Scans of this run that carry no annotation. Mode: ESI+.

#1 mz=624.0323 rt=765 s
strong (>30%): 622.0287
medium (5-30%): 477.9904 540.0049
weak (<5%): 393.9713 558.0152

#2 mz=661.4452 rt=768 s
strong (>30%): 661.4491
medium (5-30%): 288.1587 318.1903 381.2247 456.9526 475.8112 575.8098 584.7557 617.6132 635.4113 639.7632 651.0279 658.4424 659.4727

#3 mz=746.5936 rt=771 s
strong (>30%): 184.0723
medium (5-30%): 100.0842 125.0015 276.9358 281.2647 368.2115 485.1470 518.9664 604.5759 605.5502 606.5533 693.7007 742.8476 743.5026

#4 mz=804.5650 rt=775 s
strong (>30%): 184.0737
medium (5-30%): 146.9829 157.0811 207.1372 354.6966 471.1476 506.3385 593.3558 597.4748 619.4478 619.4813 621.4691 744.4506 754.7876

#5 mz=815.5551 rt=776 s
strong (>30%): 184.0719 815.5563
medium (5-30%): 157.1236 185.0764
weak (<5%): 126.0571 389.2552 446.2908 597.5645 628.5510 629.5240 701.9387 790.2095 812.6066 813.6145

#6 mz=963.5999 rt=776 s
strong (>30%): 963.5906
medium (5-30%): 100.0782 116.0670 117.0877 126.0548 260.1226 311.0773 365.1171 684.3422 749.4882 761.7590 801.5217 854.5877 961.6405

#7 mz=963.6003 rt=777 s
strong (>30%): 963.5922
medium (5-30%): 174.0883 556.4106 763.9688 838.8649 896.0967 961.6518
weak (<5%): 177.0497 566.7533 596.6600 683.3614 825.9798 888.2914 921.0880

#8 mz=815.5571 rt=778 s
strong (>30%): 184.0728 815.5504
medium (5-30%): 133.0847 185.0766 186.0809 341.3065 812.6093 813.5988 813.6625
weak (<5%): 150.0916 429.2976 441.2263 628.5350 629.5471

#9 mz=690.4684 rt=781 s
strong (>30%): 528.1658 588.6945 690.4672
medium (5-30%): 117.0899 146.0712 221.1349 261.1702 265.1864 326.6634 520.3638 596.1544 650.4545 671.9423 673.6665

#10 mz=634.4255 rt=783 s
strong (>30%): 634.4173
medium (5-30%): 157.1178 174.9456 197.0209 266.8224 269.8707 271.1538 281.1747 370.8744 375.9045 378.1381 417.2761 507.3083 615.2811

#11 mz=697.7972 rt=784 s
strong (>30%): 697.7960
medium (5-30%): 95.0868 107.9628 157.1235 158.9826 261.2183 388.2358 406.2712 416.8980 418.7368 455.1169 505.2975 646.0715 682.7314

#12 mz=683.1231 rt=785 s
strong (>30%): 683.1136
medium (5-30%): 175.0349 264.2571 291.0038 308.0169 317.9953 346.1833 469.3004 475.0044 504.3309 627.4651 640.0607 650.4191 653.2188

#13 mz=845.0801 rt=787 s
strong (>30%): 845.0781
medium (5-30%): 184.0749 215.1503 645.6060 731.4649 778.2321 843.5634
weak (<5%): 159.1382 175.1324 516.6928 662.4116 674.0332 709.5098 731.9548

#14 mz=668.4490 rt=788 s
strong (>30%): 668.4460
medium (5-30%): 136.0737 377.2174 491.3255 496.2999 537.6614 541.8644 622.0257 623.0358 624.3778 627.6544 639.4463 649.9114 665.4293

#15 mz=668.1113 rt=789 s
strong (>30%): 668.1100
medium (5-30%): 144.0649 186.1221 241.0158 439.2759 490.9593 545.8698 570.3975 609.4103 622.0193 622.1766 627.3751 632.7153 643.3929

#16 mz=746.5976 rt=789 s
strong (>30%): 184.0731
medium (5-30%): 164.0869 185.0741 186.0810 313.2607 339.2845 565.5341 595.4837 605.5439 689.2280 744.7187 746.5982
weak (<5%): 147.0664 468.2747

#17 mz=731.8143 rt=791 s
strong (>30%): 184.0726 367.3222 731.8155
medium (5-30%): 127.1520 311.2613 339.2895 365.2727 368.3220 392.2909 589.5409 591.5602 646.9160 729.9830 730.2378

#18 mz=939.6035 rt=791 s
strong (>30%): 939.6036
medium (5-30%): 146.9794 163.1525 303.1945 422.2706 483.7887 522.3173 554.8243 635.8577 683.3810 713.6450 810.6417 826.5510 936.2126

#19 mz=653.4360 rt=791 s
strong (>30%): 653.4382
medium (5-30%): 117.0882 125.1001 132.9806 197.0430 240.7933 365.1053 388.7533 428.2586 446.2525 506.3400 650.1698 651.4197 651.4622

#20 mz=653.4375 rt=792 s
strong (>30%): 653.4378
medium (5-30%): 157.1135 158.1054 175.1307 269.8247 387.2481 391.2295 447.2890 577.3439 613.6871 624.4473 638.4099 638.6710 650.4276

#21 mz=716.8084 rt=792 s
strong (>30%): 184.0716 575.5018 716.8052
medium (5-30%): 137.1018 175.1344 233.1071 239.2301 371.2345 408.7298 432.2879 576.5001 668.7704 673.2479 697.4849

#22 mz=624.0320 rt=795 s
strong (>30%): 622.0289
medium (5-30%): 477.9914 540.0053
weak (<5%): 393.9710 455.9886 558.0137 624.0319

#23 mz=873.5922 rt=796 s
strong (>30%): 873.6024
medium (5-30%): 305.9839 358.9559 374.2088 396.9243 407.1943 657.4166 729.4855 741.4567 792.7624 800.8633 804.5543 829.5066 871.4253

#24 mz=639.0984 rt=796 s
strong (>30%): 639.0947
medium (5-30%): 108.0838 137.1065 158.9600 175.1305 186.1191 191.7957 275.1535 339.1800 359.2237 426.2513 438.2717 549.8434 636.7969

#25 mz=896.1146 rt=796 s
strong (>30%): 896.1170
medium (5-30%): 215.0277 285.9469 328.9659 381.2015 497.7917 670.9778 749.5088 784.5131 792.9193 809.4697 892.5917 892.9107 893.2601

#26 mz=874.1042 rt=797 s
strong (>30%): 874.1027
medium (5-30%): 184.0744 203.0528 373.7350 561.8975 607.3781 621.4759 697.4534 804.5446 805.5418 806.5601 811.0048 814.2102 829.5213

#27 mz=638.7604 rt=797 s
strong (>30%): 638.7578
medium (5-30%): 143.0919 144.0697 184.8878 203.0556 233.1710 387.8985 433.2609 498.3247 535.3104 578.3869 604.2968 607.8784 625.8506

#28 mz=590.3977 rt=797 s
strong (>30%): 590.3970
medium (5-30%): 117.0918 185.0431 190.9976 201.1628 257.0469 337.2767 347.7850 365.1012 433.3106 499.3114 524.8450 544.0997 588.7269

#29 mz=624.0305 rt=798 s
strong (>30%): 622.0281
medium (5-30%): 477.9897 540.0067
weak (<5%): 393.9707 475.9952 541.0096 558.0181

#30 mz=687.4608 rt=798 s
strong (>30%): 687.4576
medium (5-30%): 140.1033 249.0501 267.9321 301.2883 392.9873 400.7542 411.7370 412.9211 551.3192 616.6442 657.4473 685.3183 685.9565

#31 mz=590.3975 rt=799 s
strong (>30%): 590.3931
medium (5-30%): 152.0583 182.8913 226.9617 296.1357 299.2708 389.0637 409.2655 410.7482 416.0004 532.0095 578.1621 588.4675 588.5158

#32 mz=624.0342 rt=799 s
strong (>30%): 622.0292
medium (5-30%): 540.0067
weak (<5%): 393.9681 475.9911 477.9883 558.0148

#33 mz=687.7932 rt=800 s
strong (>30%): 687.7935
medium (5-30%): 108.0848 175.1270 184.0753 386.2423 391.2296 425.8282 482.7975 491.4711 527.1711 606.7994 682.4504 685.9291 686.1942

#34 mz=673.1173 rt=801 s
strong (>30%): 673.1138
medium (5-30%): 135.0055 159.1156 254.1896 296.9890 365.0995 400.9056 473.8209 621.4251 653.1766 657.7228 669.9491 670.6428 670.9817

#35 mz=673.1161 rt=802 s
strong (>30%): 673.1171
medium (5-30%): 108.0848 137.1041 175.1375 200.9554 350.8686 402.8484 411.2443 505.3155 648.7751 653.4249 653.6697 653.9307 669.9756

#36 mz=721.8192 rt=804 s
strong (>30%): 184.0735 721.8132
medium (5-30%): 211.0913 226.9406 361.2691 577.5090 578.5195 663.8518 673.3459 673.4444 678.9297 689.4296 715.8320 716.1195

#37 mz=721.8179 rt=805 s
strong (>30%): 721.8149
medium (5-30%): 184.0737 224.8856 578.5176
weak (<5%): 251.1904 409.7403 490.3069 491.3298 640.7705 700.9741 702.1354 704.2025 717.1586 719.4821

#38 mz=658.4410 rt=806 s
strong (>30%): 658.4395
medium (5-30%): 108.0869 144.0793 157.1086 166.1251 557.0491 633.0009 640.1412 642.4175 655.4813 656.4901 656.6823 656.7479 656.9229

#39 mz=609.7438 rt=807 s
strong (>30%): 609.7446
medium (5-30%): 108.0869 133.0793 151.1027 200.9555 233.1741 235.1567 252.9062 253.1816 291.2211 309.0867 331.2114 524.3074 605.9077

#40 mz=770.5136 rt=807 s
strong (>30%): 770.5131
medium (5-30%): 117.0877 157.1177 175.1324 184.0741 191.1760 262.2542 280.2567 398.8799 430.2918 467.9304 631.5504 709.5178 710.5320

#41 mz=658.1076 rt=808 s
strong (>30%): 658.1058
medium (5-30%): 108.0828 284.8240 366.2284 393.2400 438.7925 452.7467 471.9648 573.1962 581.6993 583.9047 654.4675 655.4727 656.4464

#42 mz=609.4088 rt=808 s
strong (>30%): 609.4092
medium (5-30%): 117.0903 313.1817 341.8022 381.2367 454.2810 595.7319 604.7131 607.4000
weak (<5%): 250.8784 339.7779 472.8772 523.3008 549.3538

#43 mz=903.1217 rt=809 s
strong (>30%): 903.1208
medium (5-30%): 186.1246 233.1803 715.6622 737.4884 793.9623 833.5414 882.5681 882.9818 901.6017
weak (<5%): 117.0899 281.0079 785.2549 892.9182

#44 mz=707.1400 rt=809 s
strong (>30%): 707.1378
medium (5-30%): 108.0807 184.0696 239.1564 359.2050 500.0457 667.6571 677.2149 689.4423 689.6802 704.0865 704.2139 704.4695 705.5050

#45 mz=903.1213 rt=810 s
strong (>30%): 903.1208
medium (5-30%): 901.5779 901.6197
weak (<5%): 331.2296 462.6587 603.5389 667.6879 737.5170 795.5276 804.5085 818.5836 848.2056 861.8815 883.0142

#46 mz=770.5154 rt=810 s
strong (>30%): 770.5109
medium (5-30%): 184.0736 262.2510 292.9763 293.7125 314.6998 358.2061 469.2876 476.3066 591.5493 709.4983 710.5214 747.1689 752.5763

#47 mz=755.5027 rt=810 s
strong (>30%): 184.0735 755.5059
medium (5-30%): 185.0776 751.7619
weak (<5%): 124.9979 311.2591 339.2878 366.1103 367.3206 409.2613 726.7202 737.5223 753.5394 753.9745

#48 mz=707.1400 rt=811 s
strong (>30%): 707.1376
medium (5-30%): 117.0891 175.1350 184.0753 443.8597 560.3797 583.3895 656.5904 693.2081 703.9451 704.2260 704.4662 705.4813
weak (<5%): 669.9216

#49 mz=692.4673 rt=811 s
strong (>30%): 692.4675
medium (5-30%): 108.0807 184.0748 233.1802 447.7719 539.3380 563.3629 568.0142 591.1404 689.4529 689.6929 689.9519 690.1989 690.4465

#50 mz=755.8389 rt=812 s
strong (>30%): 184.0728 755.8386
medium (5-30%): 185.0775
weak (<5%): 124.9995 313.2574 367.3198 616.5800 737.2132

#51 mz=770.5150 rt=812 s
strong (>30%): 262.2534 770.5157
medium (5-30%): 184.0719 225.7969 339.2900 563.5430 572.5397 709.5071 740.9908 743.4974 752.1602 755.0832 755.4770 768.5731

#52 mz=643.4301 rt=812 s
strong (>30%): 643.4307
medium (5-30%): 166.1251 322.2004 331.2193 351.2230 389.2521 393.2032 481.2492 491.3388 506.3225 545.3633 562.5301 641.4196 641.9042

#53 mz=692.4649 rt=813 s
strong (>30%): 692.4650
medium (5-30%): 689.4453 689.9449
weak (<5%): 107.9690 117.0883 333.1863 447.2788 533.3048 534.7352 679.9055 689.2041 689.7017 690.2095 690.4424

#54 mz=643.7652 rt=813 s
strong (>30%): 643.7668
medium (5-30%): 499.2849 641.9180
weak (<5%): 108.0766 137.1111 143.1063 232.1238 358.2023 387.9026 409.2669 433.2813 551.3519 621.4343 641.3855

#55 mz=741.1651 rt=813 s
strong (>30%): 601.5164 741.1631
medium (5-30%): 117.0877 163.1501 184.0691 200.9512 238.7441 468.7961 505.3228 602.5189 721.4815 726.2051 738.4874 739.4999

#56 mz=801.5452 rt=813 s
strong (>30%): 521.3115 799.5262 799.8629 801.5471
medium (5-30%): 97.0236 184.0732 283.0232 522.3136 623.4931 717.2601 762.7596 779.8433 795.5443 799.7766

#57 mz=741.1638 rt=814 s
strong (>30%): 741.1610
medium (5-30%): 175.1349 308.2933 601.5131 602.5187 700.1998 711.4752
weak (<5%): 109.0762 137.1071 245.2299 346.1872 429.2438 693.4426 707.1686

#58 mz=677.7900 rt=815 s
strong (>30%): 677.7882
medium (5-30%): 108.0839 115.0775 175.1337 233.1783 329.2006 463.2966 497.8450 561.3882 622.4150 636.4554 673.2016 674.9584 675.5221

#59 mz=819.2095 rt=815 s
strong (>30%): 819.2117
medium (5-30%): 108.0807 156.0974 184.0707 215.1533 216.1469 321.1295 504.3405 740.4869 751.5052 763.4844 773.7360 816.2901 817.5337

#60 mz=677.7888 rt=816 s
strong (>30%): 677.7873
medium (5-30%): 175.1343 215.1415 233.1801 389.2534 549.3348 570.3884 628.7467 657.4064 659.9245 661.8175
weak (<5%): 624.1342 656.4159 664.0721

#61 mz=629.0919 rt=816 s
strong (>30%): 629.0920
medium (5-30%): 133.0861 175.1288 233.1730 255.1519 284.8016 409.2732 447.3016 505.3331 522.3267 590.4243 608.7385 609.7510 621.4124

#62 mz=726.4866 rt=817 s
strong (>30%): 726.4879
medium (5-30%): 414.4228 417.2556 471.2640 540.8641 589.5136 643.4081 676.7175 682.6688 691.0559 707.1315 714.9272 717.2599 724.1722

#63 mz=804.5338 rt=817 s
strong (>30%): 804.5345
medium (5-30%): 146.9812 175.1297 184.0717 353.2025 521.3200 601.5042 622.4893 623.4846 723.1243 745.4998 762.7354 801.5470 802.5486

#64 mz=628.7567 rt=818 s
strong (>30%): 628.7549
medium (5-30%): 438.2895
weak (<5%): 133.0609 273.1894 282.8122 317.2070 371.2255 389.2502 408.2605 439.2968 455.2993 491.3061 496.3344 525.3604

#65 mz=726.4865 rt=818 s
strong (>30%): 726.4849
medium (5-30%): 223.1460 403.7558 454.2638 466.3000 508.3306 526.8303 632.4100 657.4898 668.6702 682.2217 693.6586 709.8173 723.0601

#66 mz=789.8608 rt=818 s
strong (>30%): 184.0727 789.8576
medium (5-30%): 117.0898 185.0729 186.0798 604.5757 605.5567 649.4095 677.4477 754.9955 784.2343 786.6215 787.9882 788.2687

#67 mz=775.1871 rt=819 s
strong (>30%): 775.1852
medium (5-30%): 117.0912 146.9858 166.1277 184.0753 185.0725 392.9005 497.8246 574.5523 592.5538 603.4265 755.8148 756.1827 773.4949

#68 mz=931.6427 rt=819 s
strong (>30%): 931.6389
medium (5-30%): 101.0981 175.1350 325.1831 387.7810 426.0706 563.3695 628.7568 677.4896 762.5099 763.0117 829.1743 846.7975 929.8757

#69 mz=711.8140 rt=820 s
strong (>30%): 711.8112
medium (5-30%): 139.1156 157.1214 159.1181 393.2477 408.2553 447.3053 462.2820 466.8633 671.1738 692.4563 700.2421 708.4765 709.4760

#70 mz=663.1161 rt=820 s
strong (>30%): 663.1188
medium (5-30%): 108.0839 291.2142 389.2483 453.2888 496.2566 505.3275 549.3693 594.3917 635.6625 660.1877 660.4327 660.7135 661.3825

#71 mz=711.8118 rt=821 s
strong (>30%): 711.8107
medium (5-30%): 224.1730 670.9396 693.2113
weak (<5%): 166.1303 431.2831 473.2841 668.6655 671.4371 692.4481 693.4489 693.9473 708.7258 708.8105

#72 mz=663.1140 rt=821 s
strong (>30%): 663.1153
medium (5-30%): 137.1019 186.1206 380.2332 393.2637 417.2639 505.3264 603.4102 639.4265 659.9306 660.1879 660.4288 660.9385 661.4670

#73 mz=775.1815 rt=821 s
strong (>30%): 775.1821
medium (5-30%): 184.0722 672.6237 744.7664 752.0130 755.4915
weak (<5%): 481.3322 507.3083 592.5590 593.5637 691.9774 732.9139 744.6469 764.6401

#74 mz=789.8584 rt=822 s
strong (>30%): 184.0742 789.8583
medium (5-30%): 186.0771 253.1532 380.2503 476.2980 605.5381 651.5364 719.2178 741.5166 751.7729 786.5197 787.5134 788.2597

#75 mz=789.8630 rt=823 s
strong (>30%): 184.0721 789.8593
medium (5-30%): 95.0888 117.0888 185.0803 417.7721 527.1639 603.5327 709.1654 760.4958 767.8010 787.5814 788.0207 788.2677

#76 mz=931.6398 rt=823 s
strong (>30%): 931.6371
medium (5-30%): 447.2844 550.3710 563.3800 663.7646 729.7437 762.5940 763.5121 775.2261 777.0169 778.5967 872.9242 901.6098 907.2479

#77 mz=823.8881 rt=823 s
strong (>30%): 823.8777
medium (5-30%): 133.0826 184.0707 559.6591 655.4944 726.4893 732.9891 740.7253 751.7072 754.9738 774.8659 804.2005 805.2061 805.5280

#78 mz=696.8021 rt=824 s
strong (>30%): 696.8018
medium (5-30%): 107.0672 129.0465 137.1053 176.7903 283.8273 335.8529 419.2664 438.7883 621.4227 626.8521 682.4299 693.1889 693.9590

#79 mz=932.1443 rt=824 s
strong (>30%): 932.1446
medium (5-30%): 162.0512 186.1273 302.7099 405.9424 411.2325 447.2805 662.8011 663.4309 795.5143 797.5328 872.9067 887.8940 930.6370

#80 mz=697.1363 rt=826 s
strong (>30%): 697.1346
medium (5-30%): 157.1231 317.6761 375.2297 493.2865 645.4092 648.1221 670.4217 672.2626 682.1936 682.4573 693.2137 693.4453 693.7073

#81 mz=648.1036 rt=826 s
strong (>30%): 648.1033
medium (5-30%): 137.1066 348.1616 349.1720 350.1722 362.1704 616.4742 621.4282 628.4080 630.4973 631.4976 645.4223 645.6772 645.9178

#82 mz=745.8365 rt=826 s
strong (>30%): 184.0724 603.5310 604.5359 745.8358
medium (5-30%): 107.0837 135.1156 185.0826 265.2509 339.2873 605.5394 707.7123 738.4796 743.9854 744.2338

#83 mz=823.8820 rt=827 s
strong (>30%): 823.8857
medium (5-30%): 215.1387 279.1195 343.8736 382.2244 556.8896 682.4666 760.6556 762.5002 770.9987 776.1632 794.5851 818.4415 822.0324

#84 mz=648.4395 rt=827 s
strong (>30%): 648.4396
medium (5-30%): 117.0899 175.1295 202.1169 362.1757 364.1919 409.2634 583.8275 621.3973 621.4508 630.4940 645.6677 645.9316
weak (<5%): 549.3600

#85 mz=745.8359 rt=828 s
strong (>30%): 603.5304 745.8360
medium (5-30%): 95.0836 135.1209 184.0730 265.2524 339.2885 415.2660 446.2779 604.5355 605.5531 726.1585 743.9816 744.2373

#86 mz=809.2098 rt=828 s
strong (>30%): 809.2047
medium (5-30%): 115.0770 146.9790 184.0707 361.2115 599.3752 601.5103 623.5012 730.4481 747.4971 806.5497 807.0305 807.0723 807.5649

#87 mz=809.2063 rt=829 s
strong (>30%): 809.2086
medium (5-30%): 144.0768 146.9796 159.1356 184.0702 194.1206 306.1926 506.3060 696.7806 747.4857 752.7602 806.5585 807.0516 807.5717

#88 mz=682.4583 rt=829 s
strong (>30%): 682.4554
medium (5-30%): 157.1234 166.1275 233.1811 363.8933 419.2515 447.2869 456.2806 459.9611 540.3639 662.7875 663.1122 679.4611 680.4714

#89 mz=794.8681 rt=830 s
strong (>30%): 794.8666
medium (5-30%): 184.0716 302.2216 310.2141 374.7359 451.9547 755.2352 755.7206 775.5333 791.5233 791.7607 792.0147 792.7819 793.3560

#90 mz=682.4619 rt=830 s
strong (>30%): 682.4573
medium (5-30%): 663.1102
weak (<5%): 232.8215 373.7310 389.7703 409.2810 421.2938 547.3585 604.8887 621.8995 627.3200 627.8635 663.7795 680.7407

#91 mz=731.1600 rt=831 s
strong (>30%): 731.1615
medium (5-30%): 117.0927 175.1243 184.0745 186.1162 711.4796 711.8118 712.4617 721.5142 725.5450 728.9910 729.0280 729.4473 729.4859

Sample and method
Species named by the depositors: Mus musculus
Mass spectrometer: maXis
Preparation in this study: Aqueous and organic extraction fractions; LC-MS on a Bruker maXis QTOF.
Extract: aqueous
Material: chow diet
Dataset: Mouse dataset
Accession: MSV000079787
